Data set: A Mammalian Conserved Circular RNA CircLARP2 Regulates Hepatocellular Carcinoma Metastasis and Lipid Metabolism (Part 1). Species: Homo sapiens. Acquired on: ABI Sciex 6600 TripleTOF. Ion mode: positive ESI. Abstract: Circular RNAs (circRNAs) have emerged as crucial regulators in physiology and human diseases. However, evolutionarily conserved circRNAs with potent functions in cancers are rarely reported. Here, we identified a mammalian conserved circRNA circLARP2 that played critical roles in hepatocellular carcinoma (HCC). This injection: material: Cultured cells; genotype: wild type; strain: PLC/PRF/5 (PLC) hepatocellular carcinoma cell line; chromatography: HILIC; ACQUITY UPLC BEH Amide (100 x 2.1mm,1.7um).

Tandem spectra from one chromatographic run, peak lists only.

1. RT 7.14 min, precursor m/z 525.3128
main peaks [over 15%]: 70.062, 525.313.

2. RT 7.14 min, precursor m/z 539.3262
main peaks [over 15%]: 195.076, 294.164, 335.118, 345.252, 434.042, 442.147, 539.319.

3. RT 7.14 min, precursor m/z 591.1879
other peaks [up to 15%]: 204.084, 222.091, 454.198, 572.968. main peaks [over 15%]: 204.094, 591.187.

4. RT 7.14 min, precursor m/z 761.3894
other peaks [up to 15%]: 70.062. main peaks [over 15%]: 473.115, 761.381.

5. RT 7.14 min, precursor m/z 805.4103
main peaks [over 15%]: 805.085, 805.141, 805.332, 805.376, 805.416.

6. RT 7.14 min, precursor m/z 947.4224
other peaks [up to 15%]: 946.910, 947.113, 947.143, 947.199, 947.545, 947.567, 947.628, 947.788, 947.822, 947.892. main peaks [over 15%]: 947.437.

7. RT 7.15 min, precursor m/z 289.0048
main peaks [over 15%]: 70.062, 84.080, 87.048, 88.038, 124.931, 132.010, 136.071, 140.078, 174.082.

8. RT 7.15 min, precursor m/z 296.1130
main peaks [over 15%]: 46.063, 56.052, 61.010, 101.061, 102.051, 104.100, 149.012, 205.047.

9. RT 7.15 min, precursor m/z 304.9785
main peaks [over 15%]: 84.083, 129.115.

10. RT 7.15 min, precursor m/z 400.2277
main peaks [over 15%]: 70.066, 97.023, 98.030, 102.044, 110.071, 136.062, 137.066, 156.077, 175.116, 197.134, 245.107, 250.087, 251.092, 251.108.

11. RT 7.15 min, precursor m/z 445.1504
main peaks [over 15%]: 97.025, 123.048, 143.025, 209.083, 225.032, 226.077, 243.096, 259.057, 289.010, 310.992, 312.113, 325.100, 325.115, 445.152.

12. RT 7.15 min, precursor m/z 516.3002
main peaks [over 15%]: 97.028, 156.083, 180.085, 271.026, 396.123, 516.302.
